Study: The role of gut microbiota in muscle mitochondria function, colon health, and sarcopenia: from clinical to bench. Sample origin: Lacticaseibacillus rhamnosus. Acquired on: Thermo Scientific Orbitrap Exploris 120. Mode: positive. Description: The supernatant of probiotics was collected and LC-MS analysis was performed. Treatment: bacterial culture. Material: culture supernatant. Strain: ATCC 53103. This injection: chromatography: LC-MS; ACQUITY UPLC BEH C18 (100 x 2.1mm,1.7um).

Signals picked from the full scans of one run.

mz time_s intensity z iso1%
826.5 21 5.5e7 1 59
782.5 21 5.1e7 1 35
805.0 21 5.1e7 1 25
849.1 21 4.8e7 - -
827.0 21 4.7e7 1 25
871.1 21 4.5e7 1 26
870.6 21 4.2e7 1 64
760.5 21 4.0e7 1 43
761.0 21 3.5e7 1 23
893.1 21 3.5e7 1 28
959.2 21 3.3e7 - -
738.5 21 3.1e7 1 45
630.4 21 3.0e7 1 21
914.6 21 3.0e7 1 57
659.8 21 3.0e7 1 32
645.4 21 3.0e7 - -
716.5 21 2.9e7 1 34
660.1 21 2.9e7 - -
615.7 21 2.8e7 1 21
1002.7 21 2.8e7 1 62
616.1 21 2.8e7 1 22
733.2 21 2.7e7 1 39
733.5 21 2.6e7 1 21
630.7 21 2.6e7 - -
674.4 21 2.4e7 1 30
674.8 21 2.4e7 1 7
1003.2 21 2.2e7 - -
704.2 21 2.1e7 1 24
1024.7 21 2.1e7 1 60
645.8 21 2.0e7 - -
717.0 21 2.0e7 1 21
601.1 21 1.9e7 - -
703.8 21 1.9e7 1 49
762.9 21 1.9e7 1 22
981.7 21 1.9e7 - -
616.4 21 1.8e7 - -
660.4 21 1.8e7 - -
763.2 21 1.8e7 - -
748.5 21 1.7e7 - -
733.8 21 1.7e7 - -
631.1 21 1.7e7 - -
719.2 21 1.6e7 - -
1047.2 21 1.6e7 1 36
1046.7 21 1.6e7 1 68
695.0 21 1.4e7 - -
704.5 21 1.4e7 - -
675.1 21 1.3e7 1 14
792.2 21 1.3e7 1 22
777.5 21 1.2e7 - -
689.8 21 1.1e7 - -
777.9 21 1.1e7 - -
748.9 21 1.1e7 - -
945.7 21 9.8e6 1 52
989.7 21 9.6e6 1 57
719.5 21 9.4e6 - -
1068.7 21 9.4e6 1 75
784.0 21 9.3e6 - -
586.7 21 9.2e6 - -
835.6 21 9.0e6 1 32
902.1 21 8.8e6 - -
812.5 21 8.8e6 1 72
1091.2 21 8.5e6 - -
937.7 21 2.3e7 - -
938.2 21 1.2e7 - -
791.9 21 9.9e6 1 57
916.1 21 8.4e6 - -
857.6 21 8.3e6 - -
736.4 23 4.5e7 - -
421.3 23 3.8e7 1 11
443.3 23 3.0e7 1 14
780.5 23 2.6e7 - -
465.3 23 2.2e7 1 16
696.4 23 1.8e7 1 34
487.3 23 1.6e7 1 20
824.5 23 1.4e7 - -
421.8 23 1.3e7 - -
443.8 23 1.3e7 - -
465.8 23 9.5e6 - -
399.2 23 3.4e7 1 10
377.2 23 1.6e7 - -
399.7 23 1.2e7 - -
379.2 23 1.1e7 - -
509.4 26 2.5e7 1 27
169.1 26 1.6e7 - -
509.8 26 1.3e7 - -
956.6 26 9.2e6 - -
1055.2 26 8.1e6 - -
1000.7 26 8.0e6 - -
575.4 27 9.3e7 - -
553.4 27 9.2e7 - -
597.4 27 6.8e7 - -
892.6 27 5.8e7 1 62
531.4 27 5.5e7 1 26
553.9 27 5.4e7 - -
575.9 27 5.3e7 - -
870.6 27 5.3e7 1 57
893.1 27 5.1e7 1 28
533.4 27 4.7e7 - -
597.9 27 4.7e7 - -
871.1 27 4.4e7 1 26
